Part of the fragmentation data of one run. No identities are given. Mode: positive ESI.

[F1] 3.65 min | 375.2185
mz[97.071]=30 | mz[129.101]=8 | mz[137.034]=34 | mz[160.053]=28 | mz[167.011]=10 | mz[172.055]=11 | mz[174.070]=100 | mz[175.072]=8 | mz[184.055]=28 | mz[185.060]=11 | mz[186.071]=17 | mz[204.047]=8 | mz[230.065]=21 | mz[247.092]=14 | mz[270.172]=29 | mz[284.053]=15 | mz[299.078]=31 | mz[309.101]=9 | mz[323.082]=8 | mz[327.077]=23 | mz[337.096]=9 | mz[373.190]=19

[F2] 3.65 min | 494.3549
mz[95.030]=24 | mz[113.043]=35 | mz[113.068]=3 | mz[121.076]=2 | mz[133.075]=3 | mz[137.034]=3 | mz[221.065]=3 | mz[265.139]=2 | mz[279.193]=11 | mz[291.145]=4 | mz[389.273]=3 | mz[391.288]=100 | mz[392.291]=27 | mz[393.294]=6 | mz[407.282]=4 | mz[435.282]=2 | mz[448.349]=2 | mz[450.364]=72 | mz[451.366]=21 | mz[452.370]=3 | mz[491.256]=3 | mz[492.291]=3

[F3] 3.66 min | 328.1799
mz[95.054]=11 | mz[109.072]=13 | mz[131.058]=16 | mz[146.036]=18 | mz[157.078]=13 | mz[158.037]=59 | mz[159.043]=17 | mz[159.094]=12 | mz[172.054]=12 | mz[183.045]=11 | mz[184.056]=100 | mz[185.055]=20 | mz[185.112]=13 | mz[197.114]=11 | mz[198.072]=25 | mz[245.140]=11 | mz[268.155]=13 | mz[282.172]=21 | mz[310.172]=12 | mz[326.164]=43 | mz[326.199]=12 | mz[328.177]=46

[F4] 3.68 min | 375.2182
mz[97.071]=37 | mz[129.100]=12 | mz[133.075]=10 | mz[137.035]=32 | mz[146.036]=11 | mz[149.071]=10 | mz[160.053]=33 | mz[172.053]=14 | mz[174.070]=100 | mz[175.069]=11 | mz[184.055]=50 | mz[186.071]=20 | mz[204.046]=9 | mz[230.063]=23 | mz[247.093]=18 | mz[270.172]=38 | mz[271.175]=11 | mz[291.118]=9 | mz[343.187]=9 | mz[358.228]=10 | mz[373.192]=56 | mz[373.240]=32

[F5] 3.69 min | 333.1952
mz[105.042]=59 | mz[107.057]=74 | mz[119.059]=70 | mz[133.076]=83 | mz[143.060]=60 | mz[145.077]=64 | mz[147.093]=72 | mz[149.073]=66 | mz[157.079]=57 | mz[159.094]=100 | mz[163.089]=57 | mz[169.078]=54 | mz[171.094]=69 | mz[173.110]=66 | mz[185.111]=59 | mz[197.112]=61 | mz[199.128]=56 | mz[225.145]=53 | mz[267.159]=59 | mz[269.177]=68 | mz[287.187]=52 | mz[331.182]=55

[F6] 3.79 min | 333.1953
mz[105.041]=45 | mz[107.056]=40 | mz[121.074]=41 | mz[133.075]=46 | mz[145.077]=47 | mz[147.056]=71 | mz[147.092]=40 | mz[149.072]=45 | mz[157.078]=40 | mz[159.094]=42 | mz[161.073]=39 | mz[169.079]=42 | mz[183.096]=41 | mz[185.112]=40 | mz[187.092]=49 | mz[197.111]=44 | mz[211.094]=99 | mz[227.127]=46 | mz[267.160]=100 | mz[269.173]=90 | mz[287.188]=59 | mz[333.196]=48

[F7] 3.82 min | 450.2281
mz[72.047]=10 | mz[105.041]=10 | mz[111.016]=14 | mz[118.059]=27 | mz[119.060]=5 | mz[120.039]=5 | mz[122.069]=5 | mz[123.028]=7 | mz[127.049]=5 | mz[137.021]=9 | mz[155.047]=100 | mz[156.050]=12 | mz[173.059]=29 | mz[217.089]=21 | mz[261.117]=5 | mz[345.143]=4 | mz[389.174]=14 | mz[433.201]=51 | mz[434.204]=13 | mz[447.276]=4 | mz[448.234]=4 | mz[448.298]=5

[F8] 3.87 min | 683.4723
mz[155.083]=3 | mz[173.095]=3 | mz[277.204]=3 | mz[338.164]=3 | mz[349.190]=4 | mz[350.193]=2 | mz[351.204]=17 | mz[352.207]=4 | mz[353.221]=100 | mz[354.224]=20 | mz[355.229]=3

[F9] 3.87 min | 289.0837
mz[155.037]=4 | mz[156.021]=7 | mz[183.035]=100 | mz[184.037]=10 | mz[201.047]=93 | mz[202.050]=10 | mz[229.044]=4 | mz[289.084]=37

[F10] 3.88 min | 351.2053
mz[93.039]=27 | mz[105.040]=41 | mz[107.057]=38 | mz[109.072]=46 | mz[121.075]=42 | mz[131.060]=32 | mz[133.076]=40 | mz[145.077]=37 | mz[157.077]=31 | mz[159.093]=35 | mz[161.109]=27 | mz[171.094]=42 | mz[173.111]=44 | mz[185.112]=26 | mz[199.130]=28 | mz[209.112]=26 | mz[232.152]=54 | mz[251.163]=27 | mz[269.176]=34 | mz[285.170]=35 | mz[287.186]=28 | mz[351.205]=100

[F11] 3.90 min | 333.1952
mz[105.041]=54 | mz[107.056]=50 | mz[109.073]=47 | mz[119.058]=56 | mz[121.074]=72 | mz[145.077]=66 | mz[147.056]=75 | mz[147.093]=74 | mz[149.072]=83 | mz[159.094]=65 | mz[161.073]=48 | mz[171.095]=65 | mz[173.111]=62 | mz[183.096]=51 | mz[185.112]=59 | mz[197.114]=51 | mz[199.129]=47 | mz[211.129]=70 | mz[241.179]=46 | mz[253.180]=54 | mz[269.176]=100 | mz[271.192]=57

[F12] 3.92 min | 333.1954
mz[131.060]=3 | mz[145.077]=4 | mz[155.061]=3 | mz[157.078]=3 | mz[159.094]=3 | mz[185.112]=3 | mz[195.097]=4 | mz[203.088]=4 | mz[209.114]=3 | mz[211.129]=6 | mz[251.164]=8 | mz[259.072]=28 | mz[260.075]=5 | mz[269.176]=14 | mz[270.179]=3 | mz[287.069]=100 | mz[288.072]=17 | mz[297.173]=18 | mz[298.176]=5 | mz[305.080]=64 | mz[306.083]=11 | mz[315.184]=3

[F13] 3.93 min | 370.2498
mz[131.059]=10 | mz[133.074]=12 | mz[145.076]=12 | mz[149.073]=14 | mz[159.094]=14 | mz[171.095]=13 | mz[173.111]=10 | mz[185.112]=10 | mz[199.128]=13 | mz[209.113]=13 | mz[251.164]=14 | mz[253.178]=11 | mz[269.175]=22 | mz[271.192]=23 | mz[287.188]=19 | mz[297.173]=11 | mz[298.084]=34 | mz[315.183]=17 | mz[326.082]=100 | mz[327.084]=10 | mz[333.196]=11 | mz[344.091]=17

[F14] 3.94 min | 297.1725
mz[119.058]=10 | mz[129.044]=10 | mz[131.059]=22 | mz[143.061]=13 | mz[145.077]=100 | mz[146.080]=10 | mz[155.062]=22 | mz[157.078]=14 | mz[167.063]=11 | mz[169.079]=23 | mz[181.081]=26 | mz[183.096]=19 | mz[195.097]=70 | mz[196.103]=20 | mz[209.114]=27 | mz[211.130]=11 | mz[221.115]=14 | mz[236.140]=47 | mz[237.146]=28 | mz[251.163]=29 | mz[282.147]=26 | mz[297.176]=35

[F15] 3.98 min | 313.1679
mz[105.041]=35 | mz[107.057]=26 | mz[121.075]=37 | mz[131.059]=100 | mz[133.074]=31 | mz[143.061]=28 | mz[145.076]=41 | mz[147.093]=35 | mz[149.072]=35 | mz[157.078]=43 | mz[159.057]=58 | mz[159.094]=28 | mz[169.079]=31 | mz[171.094]=42 | mz[185.075]=89 | mz[197.114]=37 | mz[206.038]=40 | mz[211.093]=30 | mz[211.131]=28 | mz[221.062]=45 | mz[253.179]=63 | mz[313.169]=37

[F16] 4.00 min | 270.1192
mz[95.055]=5 | mz[105.041]=5 | mz[107.057]=5 | mz[119.058]=4 | mz[131.059]=5 | mz[133.076]=5 | mz[145.077]=5 | mz[159.094]=4 | mz[162.045]=6 | mz[163.017]=15 | mz[173.111]=8 | mz[178.041]=26 | mz[179.047]=5 | mz[189.144]=5 | mz[191.014]=44 | mz[192.018]=4 | mz[199.128]=5 | mz[206.039]=100 | mz[207.042]=11 | mz[211.078]=7 | mz[221.063]=65 | mz[222.067]=6

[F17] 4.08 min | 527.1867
mz[135.018]=24 | mz[147.021]=16 | mz[151.088]=17 | mz[181.067]=17 | mz[187.090]=16 | mz[195.117]=40 | mz[221.064]=29 | mz[255.147]=40 | mz[271.115]=25 | mz[273.132]=51 | mz[275.075]=100 | mz[275.147]=35 | mz[276.078]=19 | mz[277.128]=68 | mz[277.162]=23 | mz[277.201]=16 | mz[293.086]=22 | mz[351.175]=24 | mz[369.186]=32 | mz[387.200]=32 | mz[524.312]=18 | mz[525.316]=37

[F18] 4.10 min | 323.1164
mz[103.025]=6 | mz[105.041]=9 | mz[107.056]=6 | mz[121.074]=6 | mz[131.024]=36 | mz[133.038]=34 | mz[135.019]=100 | mz[136.021]=5 | mz[145.041]=11 | mz[145.077]=5 | mz[149.035]=22 | mz[157.043]=6 | mz[161.037]=35 | mz[171.095]=5 | mz[173.038]=10 | mz[186.047]=6 | mz[187.055]=7 | mz[235.094]=6 | mz[263.090]=6 | mz[305.245]=13 | mz[308.091]=11 | mz[323.118]=19

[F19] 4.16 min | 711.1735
mz[213.021]=11 | mz[333.195]=2 | mz[351.207]=2 | mz[363.241]=4 | mz[367.237]=100 | mz[368.240]=24 | mz[369.242]=3 | mz[425.117]=2

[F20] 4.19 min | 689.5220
mz[71.015]=4 | mz[135.091]=7 | mz[149.109]=9 | mz[151.088]=5 | mz[155.120]=8 | mz[159.094]=10 | mz[171.080]=3 | mz[177.106]=11 | mz[189.092]=3 | mz[195.118]=24 | mz[196.122]=4 | mz[209.135]=12 | mz[213.131]=4 | mz[227.147]=100 | mz[228.151]=15 | mz[277.203]=17 | mz[278.205]=3 | mz[295.215]=7 | mz[309.231]=10 | mz[353.220]=5 | mz[367.237]=21 | mz[368.241]=6

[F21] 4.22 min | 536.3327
mz[86.065]=4 | mz[104.078]=27 | mz[124.973]=4 | mz[184.053]=100 | mz[185.056]=7 | mz[258.095]=3 | mz[500.310]=4 | mz[518.321]=24 | mz[519.324]=8 | mz[534.318]=2

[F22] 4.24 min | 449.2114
mz[151.051]=10 | mz[181.065]=100 | mz[182.068]=9 | mz[195.082]=18 | mz[203.088]=8 | mz[209.099]=11 | mz[216.096]=10 | mz[218.111]=15 | mz[231.085]=41 | mz[232.089]=10 | mz[237.131]=10 | mz[247.116]=11 | mz[249.132]=26 | mz[293.104]=9 | mz[321.102]=12 | mz[336.125]=15 | mz[337.129]=8 | mz[338.104]=8 | mz[339.148]=10 | mz[353.128]=8 | mz[368.152]=20 | mz[384.148]=10

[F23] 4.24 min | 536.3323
mz[86.064]=3 | mz[104.078]=23 | mz[124.974]=4 | mz[184.053]=100 | mz[185.056]=8 | mz[258.093]=2 | mz[353.256]=3 | mz[518.320]=7 | mz[519.322]=2 | mz[520.332]=2 | mz[534.317]=13

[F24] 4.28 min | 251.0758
mz[107.020]=12 | mz[133.003]=40 | mz[135.019]=19 | mz[137.035]=18 | mz[147.020]=12 | mz[150.007]=47 | mz[161.000]=16 | mz[163.016]=29 | mz[165.032]=35 | mz[175.018]=16 | mz[177.033]=18 | mz[178.005]=29 | mz[178.042]=21 | mz[191.014]=39 | mz[192.020]=16 | mz[193.030]=93 | mz[203.015]=21 | mz[206.001]=14 | mz[206.038]=28 | mz[207.046]=13 | mz[221.026]=100 | mz[236.052]=31

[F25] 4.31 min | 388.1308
mz[129.043]=7 | mz[131.023]=2 | mz[135.019]=100 | mz[136.022]=10 | mz[143.025]=2 | mz[147.020]=4 | mz[157.041]=9 | mz[161.036]=5 | mz[163.016]=2 | mz[165.032]=3 | mz[173.038]=11 | mz[185.039]=3 | mz[187.055]=10 | mz[231.049]=7 | mz[249.075]=5 | mz[260.221]=2 | mz[277.072]=7 | mz[307.084]=9 | mz[308.088]=2 | mz[325.095]=4

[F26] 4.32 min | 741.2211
mz[135.018]=100 | mz[136.022]=10 | mz[147.020]=20 | mz[157.041]=13 | mz[173.038]=12 | mz[187.056]=28 | mz[231.048]=46 | mz[307.085]=39 | mz[308.088]=10 | mz[325.096]=42 | mz[326.099]=9 | mz[337.222]=10 | mz[353.093]=21 | mz[355.178]=8 | mz[367.236]=21 | mz[368.240]=12 | mz[369.194]=20 | mz[371.183]=12 | mz[373.189]=24 | mz[393.087]=11 | mz[405.217]=17 | mz[409.247]=14

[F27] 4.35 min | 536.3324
mz[86.065]=4 | mz[104.078]=27 | mz[124.973]=4 | mz[184.053]=100 | mz[185.055]=7 | mz[258.097]=2 | mz[518.319]=4 | mz[534.316]=7 | mz[536.333]=11

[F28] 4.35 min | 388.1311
mz[93.039]=14 | mz[95.056]=17 | mz[135.019]=100 | mz[145.077]=30 | mz[147.020]=18 | mz[147.094]=14 | mz[155.061]=13 | mz[165.069]=22 | mz[171.095]=16 | mz[173.040]=13 | mz[181.067]=19 | mz[187.053]=17 | mz[193.066]=34 | mz[201.073]=14 | mz[202.077]=14 | mz[285.183]=17 | mz[299.191]=26 | mz[303.195]=74 | mz[307.088]=15 | mz[345.228]=22 | mz[373.187]=14 | mz[386.296]=16

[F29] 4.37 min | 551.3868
mz[104.078]=5 | mz[123.090]=9 | mz[171.095]=5 | mz[173.109]=3 | mz[183.097]=3 | mz[184.053]=17 | mz[208.091]=4 | mz[211.130]=5 | mz[253.182]=4 | mz[299.188]=9 | mz[335.208]=3 | mz[339.222]=31 | mz[340.224]=11 | mz[369.188]=3 | mz[391.706]=5 | mz[469.305]=100 | mz[470.309]=37 | mz[471.311]=9 | mz[481.305]=14 | mz[482.310]=5 | mz[549.366]=7 | mz[551.386]=4

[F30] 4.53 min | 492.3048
mz[86.065]=5 | mz[104.079]=22 | mz[119.057]=3 | mz[124.973]=5 | mz[135.090]=2 | mz[147.020]=7 | mz[184.053]=100 | mz[185.056]=6 | mz[206.039]=5 | mz[221.064]=22 | mz[258.096]=2 | mz[309.234]=4 | mz[311.246]=4 | mz[474.292]=3 | mz[492.306]=12

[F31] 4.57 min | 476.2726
mz[79.022]=2 | mz[81.038]=7 | mz[93.039]=6 | mz[95.055]=10 | mz[107.057]=5 | mz[109.072]=7 | mz[119.058]=3 | mz[121.074]=7 | mz[123.090]=3 | mz[131.059]=2 | mz[133.076]=3 | mz[135.092]=6 | mz[145.077]=2 | mz[147.092]=3 | mz[149.108]=3 | mz[159.094]=2 | mz[161.109]=3 | mz[261.207]=3 | mz[304.252]=5 | mz[335.247]=100 | mz[336.251]=24 | mz[337.255]=4

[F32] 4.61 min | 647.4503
mz[102.025]=4 | mz[145.037]=7 | mz[171.055]=7 | mz[253.180]=3 | mz[277.202]=3 | mz[279.218]=6 | mz[295.056]=2 | mz[295.216]=2 | mz[297.230]=6 | mz[299.189]=7 | mz[309.158]=2 | mz[311.089]=4 | mz[315.184]=3 | mz[317.199]=2 | mz[331.178]=7 | mz[332.182]=2 | mz[333.193]=4 | mz[335.209]=100 | mz[336.213]=17 | mz[337.225]=65 | mz[338.228]=10 | mz[645.435]=3

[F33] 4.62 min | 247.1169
mz[129.045]=3 | mz[130.051]=4 | mz[135.057]=3 | mz[143.060]=3 | mz[145.077]=3 | mz[157.077]=2 | mz[158.050]=12 | mz[159.056]=2 | mz[171.059]=4 | mz[172.067]=4 | mz[173.074]=74 | mz[174.078]=9 | mz[185.040]=3 | mz[187.092]=7 | mz[189.071]=17 | mz[201.072]=90 | mz[202.075]=13 | mz[216.096]=100 | mz[217.068]=26 | mz[217.101]=11 | mz[232.093]=11 | mz[247.115]=2

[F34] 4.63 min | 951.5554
mz[184.052]=2 | mz[216.045]=4 | mz[261.207]=5 | mz[304.252]=6 | mz[335.248]=80 | mz[336.252]=19 | mz[337.258]=4 | mz[415.218]=3 | mz[458.262]=24 | mz[459.265]=6 | mz[476.273]=100 | mz[477.276]=25 | mz[478.279]=4 | mz[518.323]=7 | mz[519.326]=2

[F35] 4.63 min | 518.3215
mz[86.065]=3 | mz[104.078]=19 | mz[124.973]=5 | mz[184.053]=100 | mz[185.056]=6 | mz[258.095]=2 | mz[335.248]=2 | mz[500.310]=5 | mz[518.321]=21

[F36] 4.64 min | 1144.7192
mz[201.104]=10 | mz[284.209]=26 | mz[401.232]=10 | mz[413.260]=22 | mz[496.300]=39 | mz[514.312]=28 | mz[518.321]=23 | mz[532.332]=41 | mz[533.336]=12 | mz[595.370]=100 | mz[596.374]=32 | mz[613.381]=48 | mz[614.384]=16 | mz[631.405]=28 | mz[708.458]=12 | mz[726.469]=78 | mz[727.472]=33 | mz[732.454]=13 | mz[795.493]=14 | mz[813.502]=23 | mz[908.577]=18 | mz[909.580]=11

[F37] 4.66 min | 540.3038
mz[86.065]=5 | mz[104.078]=35 | mz[105.081]=2 | mz[146.958]=24 | mz[184.053]=7 | mz[207.980]=8 | mz[335.249]=11 | mz[336.252]=3 | mz[337.264]=7 | mz[437.202]=3 | mz[455.182]=2 | mz[473.193]=10 | mz[474.196]=2 | mz[481.229]=100 | mz[482.232]=27 | mz[483.236]=4 | mz[540.305]=13

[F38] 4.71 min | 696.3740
mz[226.090]=7 | mz[244.101]=89 | mz[245.105]=12 | mz[248.097]=8 | mz[262.114]=66 | mz[263.115]=9 | mz[280.125]=10 | mz[315.186]=7 | mz[318.288]=39 | mz[319.293]=10 | mz[337.263]=100 | mz[338.267]=26 | mz[342.082]=7 | mz[360.098]=10 | mz[381.252]=34 | mz[382.259]=10 | mz[473.195]=23 | mz[570.314]=7 | mz[660.351]=7 | mz[678.363]=19 | mz[679.366]=11 | mz[696.377]=14

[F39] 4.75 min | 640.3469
mz[122.033]=10 | mz[140.046]=11 | mz[152.047]=8 | mz[170.060]=6 | mz[188.072]=32 | mz[189.075]=3 | mz[206.084]=7 | mz[220.020]=10 | mz[276.050]=4 | mz[294.062]=8 | mz[337.264]=100 | mz[338.267]=24 | mz[339.270]=3 | mz[538.291]=18 | mz[539.294]=5 | mz[556.302]=39 | mz[557.306]=12 | mz[558.309]=2 | mz[568.305]=2 | mz[586.314]=5 | mz[604.326]=3

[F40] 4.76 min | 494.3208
mz[86.065]=4 | mz[104.078]=22 | mz[124.973]=7 | mz[184.053]=100 | mz[185.056]=5 | mz[258.096]=3 | mz[311.247]=5 | mz[337.264]=3 | mz[455.182]=3 | mz[473.195]=9 | mz[476.310]=4 | mz[494.321]=13

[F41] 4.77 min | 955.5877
mz[337.264]=100 | mz[338.268]=24 | mz[339.270]=3 | mz[478.289]=17 | mz[479.293]=4

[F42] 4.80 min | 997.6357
mz[184.053]=100 | mz[185.056]=6 | mz[502.327]=2 | mz[520.338]=73 | mz[521.341]=20 | mz[522.345]=4

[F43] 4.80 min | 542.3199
mz[81.038]=2 | mz[86.065]=8 | mz[95.056]=3 | mz[104.078]=3 | mz[109.073]=3 | mz[146.958]=100 | mz[147.961]=2 | mz[164.970]=4 | mz[240.084]=3 | mz[263.224]=2 | mz[337.264]=69 | mz[338.267]=16 | mz[359.247]=8 | mz[483.245]=65 | mz[484.248]=18 | mz[485.251]=3 | mz[542.320]=25

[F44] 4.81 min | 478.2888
mz[81.038]=3 | mz[95.056]=4 | mz[109.073]=3 | mz[123.090]=2 | mz[135.092]=2 | mz[154.987]=2 | mz[216.046]=2 | mz[263.222]=4 | mz[306.268]=13 | mz[307.272]=3 | mz[337.264]=100 | mz[338.267]=24 | mz[339.271]=3

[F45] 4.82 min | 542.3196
mz[81.037]=4 | mz[86.065]=12 | mz[95.054]=5 | mz[107.057]=4 | mz[109.072]=4 | mz[121.075]=3 | mz[133.074]=3 | mz[146.957]=100 | mz[147.094]=3 | mz[164.970]=5 | mz[204.022]=8 | mz[207.034]=36 | mz[337.264]=71 | mz[338.268]=18 | mz[359.245]=7 | mz[360.251]=3 | mz[381.306]=4 | mz[409.303]=4 | mz[473.194]=4 | mz[483.244]=61 | mz[484.248]=17 | mz[542.319]=23

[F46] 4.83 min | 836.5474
mz[86.065]=3 | mz[104.078]=2 | mz[146.958]=24 | mz[184.053]=3 | mz[337.264]=23 | mz[338.267]=5 | mz[359.248]=4 | mz[457.226]=2 | mz[460.279]=3 | mz[478.288]=7 | mz[483.244]=62 | mz[484.248]=18 | mz[485.252]=3 | mz[500.272]=3 | mz[542.320]=100 | mz[543.323]=30 | mz[544.328]=5

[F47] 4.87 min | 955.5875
mz[104.079]=2 | mz[154.987]=3 | mz[184.053]=5 | mz[198.033]=3 | mz[216.045]=6 | mz[263.222]=4 | mz[306.268]=6 | mz[337.264]=97 | mz[338.268]=18 | mz[339.270]=3 | mz[417.233]=6 | mz[460.278]=24 | mz[461.283]=6 | mz[478.289]=100 | mz[479.293]=24 | mz[480.294]=4 | mz[520.337]=10 | mz[521.339]=3 | mz[798.987]=2

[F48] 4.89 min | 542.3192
mz[86.065]=4 | mz[104.078]=33 | mz[127.060]=6 | mz[146.958]=20 | mz[207.034]=15 | mz[337.264]=15 | mz[338.268]=4 | mz[439.216]=3 | mz[483.244]=100 | mz[484.247]=27 | mz[485.250]=5 | mz[542.319]=15

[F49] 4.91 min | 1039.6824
mz[104.078]=15 | mz[184.053]=26 | mz[483.245]=2 | mz[502.326]=5 | mz[520.337]=100 | mz[521.340]=27 | mz[522.343]=5 | mz[542.320]=8 | mz[543.322]=3 | mz[1039.681]=12

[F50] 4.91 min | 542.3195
mz[86.065]=5 | mz[104.078]=33 | mz[109.048]=6 | mz[127.060]=20 | mz[146.958]=22 | mz[207.034]=51 | mz[208.037]=3 | mz[281.075]=3 | mz[337.264]=21 | mz[338.267]=5 | mz[439.216]=2 | mz[483.244]=100 | mz[484.248]=27 | mz[485.250]=5 | mz[525.307]=3 | mz[542.319]=16

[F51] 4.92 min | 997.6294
mz[104.078]=10 | mz[184.053]=33 | mz[337.264]=3 | mz[496.337]=7 | mz[502.327]=5 | mz[518.319]=2 | mz[520.337]=100 | mz[521.341]=28 | mz[522.342]=5 | mz[542.320]=2

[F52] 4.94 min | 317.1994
mz[95.055]=5 | mz[107.057]=5 | mz[109.073]=47 | mz[121.074]=7 | mz[131.060]=5 | mz[145.077]=10 | mz[147.056]=5 | mz[147.093]=5 | mz[149.072]=27 | mz[159.094]=6 | mz[187.092]=9 | mz[189.107]=25 | mz[197.112]=8 | mz[201.108]=6 | mz[203.124]=9 | mz[215.125]=13 | mz[243.196]=10 | mz[253.180]=19 | mz[271.191]=100 | mz[272.195]=16 | mz[299.188]=5 | mz[317.199]=7

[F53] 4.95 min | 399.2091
mz[105.041]=13 | mz[119.022]=7 | mz[119.058]=10 | mz[129.044]=3 | mz[133.076]=3 | mz[141.046]=3 | mz[142.053]=21 | mz[143.057]=2 | mz[157.078]=55 | mz[158.082]=8 | mz[175.090]=100 | mz[176.094]=13 | mz[397.336]=2

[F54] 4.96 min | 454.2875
mz[95.055]=3 | mz[98.955]=3 | mz[109.073]=2 | mz[154.987]=5 | mz[239.221]=3 | mz[282.266]=16 | mz[283.269]=4 | mz[313.262]=100 | mz[314.265]=21 | mz[315.268]=3 | mz[318.195]=2

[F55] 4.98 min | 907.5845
mz[175.091]=7 | mz[216.047]=6 | mz[282.264]=5 | mz[313.262]=100 | mz[314.266]=18 | mz[337.263]=39 | mz[338.268]=7 | mz[393.233]=10 | mz[415.215]=5 | mz[423.210]=5 | mz[433.227]=27 | mz[434.230]=5 | mz[436.277]=27 | mz[439.204]=9 | mz[454.287]=75 | mz[455.291]=19 | mz[476.135]=8 | mz[476.270]=47 | mz[477.275]=10 | mz[478.288]=17 | mz[493.148]=5 | mz[495.234]=5

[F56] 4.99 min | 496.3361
mz[86.065]=4 | mz[104.078]=23 | mz[124.973]=6 | mz[184.053]=100 | mz[185.056]=6 | mz[258.095]=3 | mz[313.262]=5 | mz[478.325]=5 | mz[496.336]=17

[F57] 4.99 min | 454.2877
mz[81.038]=9 | mz[83.054]=5 | mz[95.056]=13 | mz[98.954]=16 | mz[109.072]=8 | mz[121.074]=5 | mz[123.090]=6 | mz[133.075]=7 | mz[135.092]=5 | mz[154.987]=14 | mz[172.999]=6 | mz[231.121]=28 | mz[263.223]=9 | mz[282.265]=9 | mz[300.184]=33 | mz[301.187]=7 | mz[313.262]=70 | mz[314.265]=17 | mz[318.195]=26 | mz[319.199]=7 | mz[337.263]=100 | mz[338.267]=19

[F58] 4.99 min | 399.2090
mz[105.041]=17 | mz[119.022]=9 | mz[119.058]=12 | mz[129.044]=2 | mz[133.075]=3 | mz[142.053]=20 | mz[143.057]=3 | mz[157.078]=58 | mz[158.082]=7 | mz[175.090]=100 | mz[176.094]=14 | mz[187.091]=4 | mz[193.066]=3 | mz[296.282]=4

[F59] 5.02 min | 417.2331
mz[81.037]=14 | mz[93.040]=7 | mz[95.055]=30 | mz[98.955]=42 | mz[105.041]=6 | mz[109.073]=18 | mz[121.074]=10 | mz[123.090]=10 | mz[133.075]=10 | mz[135.091]=9 | mz[147.093]=10 | mz[149.109]=7 | mz[154.987]=100 | mz[161.110]=8 | mz[163.126]=8 | mz[175.127]=7 | mz[216.097]=20 | mz[245.210]=14 | mz[247.118]=8 | mz[263.222]=23 | mz[414.330]=37 | mz[415.334]=20

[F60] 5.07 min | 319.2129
mz[95.055]=72 | mz[105.041]=51 | mz[107.056]=87 | mz[109.073]=68 | mz[119.058]=62 | mz[123.054]=75 | mz[123.091]=96 | mz[133.075]=100 | mz[145.076]=67 | mz[147.092]=88 | mz[149.072]=57 | mz[159.094]=86 | mz[161.110]=50 | mz[171.095]=52 | mz[173.111]=82 | mz[179.121]=53 | mz[197.114]=51 | mz[255.194]=63 | mz[271.192]=69 | mz[273.206]=48 | mz[299.188]=52 | mz[317.199]=60

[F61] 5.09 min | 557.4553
mz[95.056]=6 | mz[109.073]=8 | mz[119.059]=9 | mz[133.076]=9 | mz[135.091]=11 | mz[145.078]=8 | mz[147.093]=7 | mz[149.109]=8 | mz[161.110]=10 | mz[173.111]=6 | mz[175.127]=7 | mz[184.053]=11 | mz[187.128]=6 | mz[235.188]=11 | mz[253.201]=7 | mz[317.238]=7 | mz[521.432]=11 | mz[522.436]=6 | mz[539.445]=11 | mz[540.449]=7 | mz[555.412]=6 | mz[557.455]=100

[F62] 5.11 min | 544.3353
mz[86.065]=4 | mz[104.078]=34 | mz[105.081]=2 | mz[146.958]=22 | mz[339.279]=15 | mz[340.284]=4 | mz[441.234]=3 | mz[483.244]=6 | mz[485.260]=100 | mz[486.264]=27 | mz[487.266]=4 | mz[544.334]=16

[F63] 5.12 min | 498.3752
mz[107.058]=2 | mz[133.075]=2 | mz[144.077]=5 | mz[184.053]=7 | mz[187.091]=4 | mz[217.152]=14 | mz[218.154]=2 | mz[236.133]=100 | mz[237.136]=11 | mz[315.184]=8 | mz[337.262]=2 | mz[480.364]=16 | mz[481.367]=5 | mz[498.375]=81

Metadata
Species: Asterophora lycoperdoides
Instrument: impact HD
Study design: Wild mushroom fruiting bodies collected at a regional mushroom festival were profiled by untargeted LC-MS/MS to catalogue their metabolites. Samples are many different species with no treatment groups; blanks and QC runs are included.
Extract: methanol
Setting: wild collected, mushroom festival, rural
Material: mushroom fruiting body tissue
Study: Mount Pisgah Mushrooms 2019 Samples
Repository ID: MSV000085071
